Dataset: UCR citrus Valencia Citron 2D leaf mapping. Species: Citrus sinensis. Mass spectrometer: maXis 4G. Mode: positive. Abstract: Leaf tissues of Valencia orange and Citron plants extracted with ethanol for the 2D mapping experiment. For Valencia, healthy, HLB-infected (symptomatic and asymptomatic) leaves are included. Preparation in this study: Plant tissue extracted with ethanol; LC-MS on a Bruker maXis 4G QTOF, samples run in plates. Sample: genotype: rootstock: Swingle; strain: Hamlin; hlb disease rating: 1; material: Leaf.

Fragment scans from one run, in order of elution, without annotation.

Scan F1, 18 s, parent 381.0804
105.076:3 116.069:18 116.971:3 129.058:3 147.058:3 148.986:3 150.093:4 163.044:4 163.062:4 168.100:3 169.054:3 174.016:4 176.071:8 185.032:4 187.037:3 203.054:6 211.049:4 215.013:3 218.142:4 220.055:4 221.129:6 231.056:3 239.022:4 262.998:4 279.077:4 319.053:4 379.122:6 381.080:100

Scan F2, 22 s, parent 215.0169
101.061:7 102.052:8 129.102:5 131.975:7 138.037:8 143.016:11 157.198:15 158.994:4 161.016:9 163.008:9 169.053:7 171.066:6 173.168:6 175.096:6 178.095:4 182.054:11 184.050:8 186.961:5 187.003:5 188.095:5 191.990:10 193.057:8 196.101:8 198.008:7 204.022:7 204.965:7 215.017:100

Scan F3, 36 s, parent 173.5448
87.040:4 110.976:7 115.008:5 119.018:6 125.980:4 126.035:6 142.986:6 148.036:5 150.014:16 150.979:5 157.041:7 162.042:17 162.144:5 162.988:7 163.139:9 166.999:4 171.043:100

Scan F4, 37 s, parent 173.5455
81.032:8 85.028:8 110.009:10 114.059:9 115.038:8 132.017:7 132.048:7 147.051:8 150.015:22 151.030:10 156.961:8 161.048:24 162.034:17 171.042:100

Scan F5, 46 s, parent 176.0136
89.959:29 110.056:54 115.053:24 130.989:24 139.073:17 141.028:49 145.015:21 153.001:22 156.965:40 157.065:24 158.003:100 176.016:60

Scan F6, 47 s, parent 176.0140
115.011:37 115.074:49 124.986:51 147.991:56 150.014:100 153.962:60 158.001:53 158.972:74 170.961:49

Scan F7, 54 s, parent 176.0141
84.963:42 92.952:20 119.047:12 141.092:19 142.987:23 147.028:19 147.985:12 150.013:23 150.054:25 156.955:33 157.072:16 157.903:21 157.980:48 158.001:100 158.978:17 159.012:18 159.966:21 165.014:23 167.014:20 169.940:22 170.964:28 176.016:84

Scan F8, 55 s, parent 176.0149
106.993:64 125.001:69 129.016:21 131.966:30 132.007:36 132.030:25 134.981:22 137.821:67 138.950:27 143.021:42 144.043:27 145.024:31 150.018:37 152.034:55 156.966:100 158.957:31

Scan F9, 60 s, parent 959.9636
320.914:13 345.766:14 364.891:15 372.958:12 416.908:15 447.485:20 497.138:15 565.986:12 589.699:16 637.909:19 657.973:16 667.629:13 673.475:13 679.489:14 701.790:17 730.480:17 778.029:29 784.929:13 789.995:13 795.599:18 799.392:15 807.425:15 828.763:15 840.078:12 922.000:100 950.001:27 950.494:15 957.990:26

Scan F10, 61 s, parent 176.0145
96.053:19 132.003:23 136.942:36 147.044:19 149.014:25 150.016:31 156.965:100 158.000:17 158.051:38 158.972:28 159.953:14 168.101:22 176.012:30

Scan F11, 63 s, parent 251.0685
120.906:9 127.999:10 158.930:7 160.975:16 174.990:9 177.057:6 178.987:13 180.945:6 187.939:7 203.941:17 211.988:11 216.928:8 218.090:9 231.052:15 234.952:45 242.081:18 251.071:100

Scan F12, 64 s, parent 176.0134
106.993:39 116.978:36 121.080:48 142.989:56 150.016:76 156.963:100 157.963:39 157.992:27 166.008:24 166.987:30 176.012:80

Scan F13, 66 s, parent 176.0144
97.005:60 108.990:64 120.006:57 134.942:38 150.020:100 156.961:91 158.000:49 158.967:60 158.998:47 170.967:40 176.014:74

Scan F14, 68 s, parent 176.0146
99.046:49 106.992:86 119.086:37 120.945:41 125.984:48 132.032:35 133.032:32 150.012:20 152.034:37 152.997:31 156.961:80 158.010:27 159.096:28 176.013:100

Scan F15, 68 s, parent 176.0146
88.952:25 89.057:26 117.066:27 119.048:24 122.944:20 125.001:50 128.015:36 130.002:32 139.071:32 144.979:34 147.027:19 149.009:15 149.967:23 150.009:19 156.962:65 158.000:78 158.976:23 159.004:26 170.042:36 176.012:100

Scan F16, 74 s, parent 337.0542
83.049:1 97.025:1 102.052:1 105.031:4 109.023:1 127.038:1 145.047:1 157.083:1 184.076:1 187.023:1 191.024:1 215.017:1 221.747:1 222.079:1 231.051:1 235.001:1 244.059:1 251.904:1 285.084:1 289.043:1 297.057:1 308.915:1 319.048:3 329.096:1 330.072:1 335.152:1 335.290:1 337.054:100

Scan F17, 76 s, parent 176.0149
84.962:57 116.963:45 129.016:33 131.003:71 131.068:61 138.952:43 149.057:57 158.005:100 164.017:53 165.005:35 176.019:37

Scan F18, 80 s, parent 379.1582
90.053:15 121.027:8 129.062:16 147.045:34 153.054:14 169.033:18 174.137:10 177.048:8 187.024:16 202.091:9 205.015:11 213.049:8 220.023:9 220.113:22 229.097:10 233.030:17 233.150:10 249.074:10 258.075:9 270.032:10 291.062:8 321.072:10 337.152:12 338.042:9 376.036:10 377.137:17 377.241:11 379.156:100

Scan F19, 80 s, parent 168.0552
81.073:11 84.960:100 102.964:8 109.068:10 120.977:6 123.079:15 125.986:58 139.113:10 144.037:4 144.980:7 162.009:15

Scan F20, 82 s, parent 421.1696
97.028:18 136.038:10 137.062:19 143.001:10 147.043:9 147.082:10 177.049:14 191.076:10 199.077:16 231.051:10 243.098:10 245.118:13 252.987:13 259.102:9 265.996:9 274.048:10 291.079:10 309.664:9 323.056:10 328.133:12 348.865:10 372.043:12 374.135:9 380.769:10 401.153:11 419.132:9 419.165:16 421.167:100

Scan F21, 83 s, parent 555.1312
144.081:6 146.059:21 188.071:96 189.071:5 205.068:4 205.098:100 206.098:9 393.082:14 552.130:7 555.133:71

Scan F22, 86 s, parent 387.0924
105.033:5 122.073:3 127.036:3 134.042:4 145.028:13 146.031:3 149.057:6 167.069:3 177.054:61 178.058:6 185.042:3 186.095:3 201.007:3 202.064:3 232.095:3 257.080:4 319.100:3 333.091:3 339.017:2 345.029:3 385.151:3 387.087:100

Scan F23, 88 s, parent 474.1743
122.064:7 128.071:6 146.961:7 148.053:11 151.059:11 187.022:7 189.107:7 213.047:6 229.084:31 232.114:6 237.028:7 259.118:14 271.120:6 281.072:10 284.115:11 291.112:7 293.058:6 302.124:9 303.133:12 312.108:7 327.123:20 328.113:7 345.133:100 346.134:11 440.091:8 444.158:12 444.673:7 474.178:76

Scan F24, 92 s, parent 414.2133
108.973:6 112.075:9 121.066:24 123.046:6 127.037:10 130.087:9 136.063:63 137.069:16 145.047:15 152.106:13 172.078:6 174.073:22 175.053:6 177.053:16 187.076:6 187.117:8 215.106:6 229.091:8 352.205:6 377.102:7 379.198:6 388.890:9 396.196:9 397.207:8 412.093:27 412.148:27 412.200:10 414.215:100

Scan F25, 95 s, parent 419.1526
105.020:7 107.047:20 127.041:11 131.061:7 139.044:9 145.027:9 153.059:9 177.057:27 178.062:8 203.106:16 207.013:9 209.083:25 212.068:7 213.081:10 221.115:8 227.089:100 237.028:8 238.110:14 239.126:28 249.092:7 255.173:8 257.138:8 279.092:9 322.966:8 409.143:8 417.139:13 417.177:11 419.153:88

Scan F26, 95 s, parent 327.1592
118.086:8 127.037:13 140.008:9 145.055:9 153.084:10 164.071:9 169.060:11 198.974:9 211.075:9 215.071:9 216.045:9 217.048:9 225.112:9 228.081:9 236.084:13 238.057:9 239.073:32 240.089:10 253.087:10 264.057:12 267.032:13 271.099:28 272.092:11 285.116:25 290.099:12 297.117:28 310.062:10 327.162:100

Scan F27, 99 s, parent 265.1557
117.031:6 145.030:39 149.064:6 177.055:100 178.061:15 201.006:5 239.944:4 248.130:5 265.158:62

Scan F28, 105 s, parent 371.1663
85.029:18 106.029:14 124.039:100 127.039:9 145.048:9 147.044:43 161.013:9 172.146:9 177.054:41 191.143:15 208.071:11 225.071:10 229.085:10 235.106:12 250.028:10 250.067:25 251.088:17 263.237:16 268.040:9 268.081:41 279.140:10 293.074:10 304.123:9 327.116:17 327.160:37 328.164:11 353.105:10 354.098:11

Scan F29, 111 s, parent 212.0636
95.088:21 99.988:30 103.045:29 105.038:24 109.030:21 113.094:30 119.087:31 121.064:100 123.045:35 125.984:45 127.039:24 128.983:22 131.087:41 133.102:26 143.999:29 158.999:81 159.907:29 167.066:24 175.111:51 176.045:51 177.010:23 181.123:32 186.057:37 188.056:24 194.043:29 197.059:32 201.053:32 212.060:26

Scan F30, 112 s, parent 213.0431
84.938:9 84.960:12 105.044:5 116.985:14 118.967:4 121.033:7 121.062:38 125.987:7 128.067:14 142.979:10 144.001:23 149.019:5 158.999:6 161.035:10 162.007:13 176.997:8 179.051:10 180.007:6 191.030:11 191.189:9 193.057:11 194.043:8 196.979:6 203.045:10 203.076:10 213.042:100

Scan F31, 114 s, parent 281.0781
81.023:16 81.071:11 112.073:11 112.990:13 125.995:15 131.086:12 154.097:11 173.003:9 177.012:10 177.055:9 178.055:13 179.050:16 184.978:15 203.079:13 214.922:11 215.047:10 234.908:11 244.014:10 249.089:13 251.088:12 261.060:14 263.052:8 265.159:13 269.084:8 270.108:19 271.099:15 278.059:10 281.077:100

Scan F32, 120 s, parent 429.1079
106.026:10 183.094:11 184.037:14 189.044:11 207.021:13 207.090:12 215.068:13 223.136:10 231.101:13 235.113:13 236.027:14 253.116:36 266.066:11 271.123:100 297.070:15 297.102:18 297.206:10 314.981:10 315.112:58 338.121:10 351.133:10 357.117:16 377.123:10 383.108:13 388.094:16 427.158:14 427.191:14 429.104:12

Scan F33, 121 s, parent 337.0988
102.052:46 116.070:56 123.046:42 147.045:53 157.101:39 163.039:70 177.051:44 181.079:67 191.039:40 195.109:40 204.028:49 211.074:58 229.268:40 231.839:46 249.056:58 267.035:60 270.087:46 276.909:67 277.216:56 287.133:49 296.061:54 309.073:40 314.924:40 315.103:100 317.063:82 317.110:40 322.093:51 335.114:56

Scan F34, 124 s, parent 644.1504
186.057:38 193.054:37 227.110:46 316.089:36 355.081:32 365.098:35 367.080:39 383.073:40 385.105:37 440.502:31 469.109:38 510.105:31 510.677:33 519.103:40 527.117:42 529.119:32 539.114:51 561.081:55 593.130:42 611.132:34 612.136:44 622.053:39 625.185:46 629.148:100 641.179:35 641.272:62 642.239:41 642.282:40

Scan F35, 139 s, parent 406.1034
85.028:20 103.039:8 121.030:9 124.990:15 127.036:11 136.074:11 143.108:10 177.050:9 183.104:8 194.045:9 216.036:8 237.025:8 237.052:11 240.052:8 252.049:8 269.047:9 273.125:11 303.088:24 316.116:8 321.067:13 327.359:8 334.070:8 351.015:8 359.039:9 372.162:10 377.063:16 395.055:23 406.099:100

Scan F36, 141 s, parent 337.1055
136.078:11 149.025:19 165.091:10 175.037:15 181.062:10 182.029:13 183.075:13 195.090:12 205.948:9 207.041:10 212.112:9 212.226:10 215.046:13 228.051:12 246.111:11 248.094:11 273.082:11 275.091:12 279.075:12 284.070:11 303.141:9 305.099:10 314.047:12 317.914:14 326.064:15 328.068:12 335.142:10 337.103:100

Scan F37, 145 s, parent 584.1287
181.049:11 248.084:11 298.060:10 313.071:34 314.075:22 337.115:13 367.082:10 380.080:14 387.045:18 401.111:11 433.114:13 434.123:19 435.147:11 436.130:13 437.084:12 455.090:20 467.094:13 475.062:9 489.068:11 518.101:18 519.159:9 524.113:12 565.158:10 566.154:10 568.246:9 581.177:16 581.255:19 584.137:100

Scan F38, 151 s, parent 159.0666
87.006:7 97.007:6 99.046:12 106.992:29 116.984:4 117.052:6 125.003:15 134.874:6 136.033:5 140.001:5 144.988:6 146.958:8 147.028:5 150.103:8 152.998:13 156.037:12 159.067:100

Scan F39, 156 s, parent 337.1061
98.945:6 98.975:5 121.101:6 127.039:6 135.080:6 140.138:6 149.097:6 162.056:6 163.078:6 171.085:7 195.013:6 196.033:6 203.049:10 216.066:5 224.104:6 231.052:8 231.113:5 235.028:7 255.056:7 282.092:6 284.091:6 304.033:6 305.021:9 313.075:7 316.156:6 321.036:7 335.130:8 337.108:100

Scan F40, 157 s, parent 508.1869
119.028:18 122.107:25 167.071:17 188.070:39 223.099:45 236.048:21 242.117:31 251.064:25 260.132:20 273.106:23 275.124:17 281.083:37 282.074:18 289.055:19 299.095:21 311.097:17 329.139:50 338.111:17 421.766:17 445.165:19 482.959:18 490.159:18 491.268:16 505.224:33 505.780:18 506.203:100 506.278:17 508.180:45

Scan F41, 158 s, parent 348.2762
109.028:8 127.028:7 128.989:8 133.102:7 135.105:8 173.001:8 181.007:7 183.082:9 185.120:7 191.088:7 216.048:9 228.078:7 237.029:10 241.059:7 248.094:11 260.049:9 272.091:7 273.075:9 287.158:9 289.043:7 319.080:20 319.264:11 326.073:7 328.077:10 328.249:8 330.274:9 346.258:11 348.272:100

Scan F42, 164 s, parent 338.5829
129.055:6 143.002:5 153.055:5 158.164:7 158.997:9 177.052:5 181.053:6 185.045:6 198.098:7 203.021:10 203.179:6 204.103:5 205.029:7 211.090:7 219.016:26 237.028:14 271.061:100 272.064:22 289.014:6 292.036:5 295.915:7 300.092:8 308.372:6 309.066:5 328.146:7 332.064:5 333.111:6 337.022:7

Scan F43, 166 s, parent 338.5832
119.049:35 145.008:48 193.870:63 202.133:46 204.106:40 211.100:42 215.058:38 215.092:52 231.088:52 232.026:38 235.174:40 241.076:37 242.147:46 255.000:42 257.128:38 260.894:37 271.051:100 271.834:54 273.084:38 303.043:51 305.101:42 306.103:38 307.074:42 313.924:40 317.060:46 318.066:75 320.368:43 337.056:55

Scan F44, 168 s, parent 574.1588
85.027:21 125.098:15 153.053:10 175.041:43 178.052:38 187.025:10 194.948:10 206.048:100 207.064:98 208.064:12 232.117:10 269.029:21 271.064:50 271.133:10 284.048:12 295.076:13 303.092:27 349.145:24 423.112:17 440.126:10 465.127:10 471.191:13 522.639:11 535.555:10 571.237:59 572.244:37 572.425:11 574.157:68

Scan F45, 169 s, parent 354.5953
93.070:7 97.022:8 153.016:30 154.024:14 177.013:7 177.054:17 178.074:7 191.026:10 200.990:14 201.057:12 202.063:9 203.021:9 237.024:7 252.043:9 257.057:13 289.993:8 303.086:46 304.092:22 317.088:20 319.004:7 320.012:7 325.003:7 325.078:39 334.079:34 334.113:11 335.096:8 343.089:100 352.092:8

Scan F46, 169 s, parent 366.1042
85.029:6 143.004:14 153.019:36 158.997:7 161.011:6 177.010:6 177.056:31 178.059:6 179.035:10 185.013:8 192.012:5 203.024:8 207.070:6 219.016:9 237.029:26 253.005:5 259.048:6 261.056:8 286.043:6 301.071:24 303.086:79 304.087:9 325.076:72 333.075:6 334.085:54 336.070:6 343.087:100 344.090:7

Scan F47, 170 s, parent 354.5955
85.025:17 129.058:10 140.985:9 159.115:8 177.007:8 177.050:9 179.020:12 194.998:11 201.017:16 201.043:8 219.017:10 230.091:8 244.050:7 261.052:16 263.090:8 285.985:8 291.017:7 303.090:100 314.023:7 325.073:35 325.848:13 334.084:46 336.086:8 339.148:8 342.087:9 343.088:52 344.018:14 344.092:12

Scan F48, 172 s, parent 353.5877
83.049:8 99.046:8 126.970:8 127.040:8 159.000:11 169.081:8 176.993:10 177.012:8 189.012:12 207.066:20 219.015:18 234.995:8 237.027:8 258.051:20 263.008:8 267.221:8 286.046:15 301.072:100 302.082:21 303.085:24 310.030:9 316.079:8 324.300:9 331.084:9 333.075:42 342.077:27 343.097:8 345.085:9

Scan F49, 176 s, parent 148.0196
80.991:29 91.053:51 94.039:71 105.035:48 118.011:57 119.052:100 121.054:33 127.006:24 130.008:37 130.086:17 148.020:81

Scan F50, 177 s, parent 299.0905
98.975:8 109.024:4 133.016:7 147.045:6 173.096:5 175.042:4 180.081:4 196.072:4 205.009:4 206.078:6 207.173:7 221.036:6 231.060:4 231.100:17 234.979:7 241.054:6 248.063:5 248.946:6 250.970:5 251.001:7 264.130:7 265.056:6 266.949:4 274.071:4 277.040:5 279.805:5 286.118:6 299.092:100

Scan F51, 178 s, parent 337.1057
93.072:10 109.027:7 133.029:7 141.009:7 143.040:7 146.997:11 171.085:7 173.074:9 177.056:28 181.002:12 199.145:11 202.113:8 207.141:7 214.062:8 216.063:9 238.805:8 243.023:8 251.030:7 256.072:8 263.084:9 267.192:8 283.046:7 284.173:8 289.139:7 312.065:8 312.935:8 324.083:9 337.109:100
